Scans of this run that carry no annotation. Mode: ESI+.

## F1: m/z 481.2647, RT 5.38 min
481.266 100
188.070 77
161.097 73
146.060 29
84.077 17
444.024 17
266.130 15
268.021 12
155.019 12
313.207 11
314.173 11
385.143 11
405.668 11
277.177 11
303.145 11
254.131 11
308.753 11
447.253 11

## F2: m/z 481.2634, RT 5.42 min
481.263 100
172.097 13
209.097 10
371.450 8
455.100 8
272.123 7
115.088 7
143.121 7
391.167 7
354.923 7
208.818 6
211.120 6
260.193 6
152.072 6
161.095 6
227.040 6
259.134 6
326.009 6

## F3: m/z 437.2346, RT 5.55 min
437.237 100
129.104 17
169.022 13
183.149 10
110.075 10
211.143 10
100.085 9
352.717 9
298.883 9
327.212 9
98.023 9
215.066 9
110.973 9
193.103 9
228.063 8
301.220 8
121.101 8
162.175 8

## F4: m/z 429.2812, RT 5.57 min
429.282 100
387.237 12
134.068 8
129.100 6
316.192 5
181.095 5
316.090 5
246.152 4
317.664 4
111.078 4
121.110 4
388.240 4
84.962 4
101.060 4
226.873 4
270.242 4
387.335 4
267.124 4

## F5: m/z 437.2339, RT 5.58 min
437.236 100
129.104 25
211.145 15
183.154 14
177.124 13
244.163 12
223.074 12
262.121 12
328.094 10
115.088 10
246.992 10
420.095 10
113.001 10
183.120 10
276.011 10
272.088 10
347.669 9
130.091 9

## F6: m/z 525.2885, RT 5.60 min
525.288 100
266.134 14
85.083 13
302.066 11
160.080 10
169.131 10
197.151 10
259.002 10
274.144 10
333.162 10
211.144 10
325.187 10
481.004 10
273.927 10
355.168 10
421.102 10
171.115 10
181.039 10

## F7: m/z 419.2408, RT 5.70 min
419.241 100
84.082 28
295.194 20
90.096 17
88.042 16
130.050 15
203.060 14
359.005 14
328.119 14
343.085 13
110.070 13
127.978 13
148.098 13
331.136 13
259.166 13
156.895 13
185.065 13
79.055 13

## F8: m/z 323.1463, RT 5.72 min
323.146 100
251.124 31
215.037 19
217.015 13
246.012 12
156.082 11
268.040 11
308.069 11
93.071 11
252.135 11
275.134 11
246.090 10
297.084 10
176.985 10
191.108 10
284.804 10
303.143 9
275.034 9

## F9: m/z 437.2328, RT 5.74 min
437.236 100
120.080 20
172.104 12
378.110 11
129.106 11
117.982 10
189.136 10
284.080 10
322.165 9
421.187 9
162.099 9
305.180 9
269.008 8
327.215 8
278.101 8
311.364 8
154.946 8
188.108 8

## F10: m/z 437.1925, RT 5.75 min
437.188 100
276.161 36
110.070 32
129.103 32
235.138 30
322.166 30
151.027 28
271.102 28
227.127 27
261.063 27
135.096 26
134.068 26
258.884 24
117.069 24
172.104 24
243.046 24
194.143 24
279.007 24

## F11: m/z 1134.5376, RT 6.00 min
183.149 100
275.102 71
213.085 65
155.082 60
240.172 48
388.188 42
516.248 41
383.190 39
587.284 39
355.197 38
242.148 37
211.146 36
175.052 35
480.242 34
459.219 29
818.373 29
694.324 27
469.242 26

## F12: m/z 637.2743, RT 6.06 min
311.258 100
312.260 38
155.010 15
98.984 12
313.261 11
234.977 10
437.197 10
229.046 8
121.102 8
301.176 8
237.220 8
438.296 8
247.062 7
157.019 7
139.095 7
219.214 6
337.164 6
147.117 6

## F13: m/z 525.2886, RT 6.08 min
525.285 100
185.072 13
314.131 10
172.097 9
420.139 9
226.116 9
465.081 8
110.073 8
284.140 8
183.147 8
211.151 8
243.096 8
377.126 8
209.045 8
266.208 8
441.673 8
199.031 7
87.063 7

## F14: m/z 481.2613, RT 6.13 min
481.261 100
172.094 20
254.098 13
110.068 12
305.090 11
83.070 10
255.100 10
302.118 9
186.117 8
212.092 8
95.084 7
177.020 7
381.023 7
127.989 7
252.126 7
172.936 7
263.159 7
279.103 7

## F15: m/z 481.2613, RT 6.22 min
481.260 100
129.111 17
116.071 11
172.096 11
464.979 9
90.985 8
300.989 8
296.088 8
68.000 7
101.062 7
339.892 7
267.068 7
123.120 7
290.018 7
432.216 7
255.064 7
296.030 7
385.217 7

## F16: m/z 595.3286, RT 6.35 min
335.153 100
323.159 69
353.164 68
315.190 65
317.142 39
336.156 24
325.148 19
324.163 18
595.329 15
316.196 15
354.171 15
307.134 13
337.161 10
318.147 10
326.153 10
539.270 9
297.093 7
277.172 6

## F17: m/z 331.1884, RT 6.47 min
276.158 100
331.192 19
202.124 14
277.164 12
309.138 12
222.072 11
312.330 11
109.101 11
98.057 10
235.874 10
91.053 9
155.122 9
171.088 9
233.167 9
285.090 9
90.974 9
275.074 9
228.060 8

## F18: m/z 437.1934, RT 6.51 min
437.193 100
183.150 55
253.144 43
211.143 40
181.103 38
112.092 37
264.955 37
341.239 36
406.309 35
224.079 34
118.874 34
140.011 34
136.977 33
330.074 32
403.282 32
186.116 31
193.128 31
220.939 31

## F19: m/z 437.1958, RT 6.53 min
437.191 100
135.097 26
419.179 22
215.060 19
245.084 19
396.338 19
82.036 19
285.140 19
355.800 18
197.124 17
301.079 17
129.100 17
168.036 16
178.114 16
249.187 16
278.132 16
199.023 16
297.081 16

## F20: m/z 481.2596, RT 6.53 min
481.264 100
172.094 15
87.045 9
311.258 8
265.185 8
263.128 8
306.290 8
83.072 7
130.087 7
275.018 7
119.102 7
167.118 7
342.893 7
400.202 7
289.063 6
470.232 6
158.082 6
440.380 6

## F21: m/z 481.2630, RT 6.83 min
481.260 100
172.097 14
357.149 9
479.278 7
187.049 7
407.167 7
264.894 7
395.203 7
167.074 7
184.930 7
221.102 6
136.055 6
343.243 6
373.207 6
87.039 6
286.118 6
296.250 6
265.055 6

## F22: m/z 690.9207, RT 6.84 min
228.196 100
256.191 36
86.097 25
442.274 22
242.148 20
201.123 20
260.161 20
571.299 17
229.198 16
173.131 14
355.231 14
413.203 14
567.336 14
101.075 14
397.248 12
284.163 12
329.180 11
312.156 11

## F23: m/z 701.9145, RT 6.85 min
228.196 100
256.192 31
86.097 23
563.500 15
210.189 13
229.205 10
294.281 10
238.180 9
281.080 9
367.801 9
404.252 8
257.188 8
495.756 8
165.094 8
101.074 7
519.287 7
95.083 7
258.015 7

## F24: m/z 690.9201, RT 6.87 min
228.196 100
256.190 50
454.258 32
86.097 26
173.125 20
201.126 20
229.202 20
312.155 19
214.158 19
242.150 18
199.074 18
210.184 17
330.158 16
197.127 16
227.175 15
329.181 14
147.077 14
371.218 14

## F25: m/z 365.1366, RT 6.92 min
365.135 100
105.000 76
106.004 13
172.096 11
176.112 11
129.026 10
106.997 10
235.075 9
252.142 9
203.902 9
95.057 9
110.058 9
134.105 9
251.089 9
363.212 9
268.090 9
307.195 9
133.101 8

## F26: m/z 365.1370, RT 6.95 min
105.002 100
365.135 99
106.995 12
106.005 12
241.119 12
105.072 9
83.047 8
177.021 8
347.166 8
88.034 7
195.034 7
276.107 7
123.014 6
233.062 6
90.979 6
283.723 6
303.180 6
86.989 6

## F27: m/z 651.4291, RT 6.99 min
353.177 100
335.167 91
354.179 35
336.170 28
337.168 19
351.183 15
334.164 14
365.137 10
333.160 9
649.446 9
321.237 7
331.135 6
352.182 6
253.078 6
351.249 6
215.031 6
194.038 5
196.068 4

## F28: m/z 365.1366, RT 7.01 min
365.135 100
105.001 28
305.155 12
261.816 12
363.157 12
363.251 12
301.131 11
131.086 10
93.069 10
188.087 10
107.045 9
314.139 9
159.131 9
179.086 9
262.144 9
282.091 9
242.130 9
105.035 9

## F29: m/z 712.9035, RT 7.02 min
712.902 100
709.893 48
710.900 27
710.397 23
509.774 14
228.198 10
86.097 10
701.906 10
393.196 9
389.203 8
566.826 8
524.771 8
704.400 8
711.389 8
523.769 7
566.322 7
510.767 7
700.897 7

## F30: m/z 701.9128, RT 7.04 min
228.196 100
256.190 25
86.097 21
229.199 14
563.501 14
199.181 13
101.068 10
294.284 9
296.205 8
589.336 7
125.098 7
227.178 7
645.372 7
210.187 7
86.033 7
147.072 6
343.221 6
185.173 6

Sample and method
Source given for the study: environmental samples
Acquired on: maXis
Preparation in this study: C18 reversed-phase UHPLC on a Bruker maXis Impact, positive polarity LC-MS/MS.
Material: bacterial isolate
Setting: cave
Data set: Cave Bacteria Metabolic Profiling
Tags: Cave Bacteria
Accession: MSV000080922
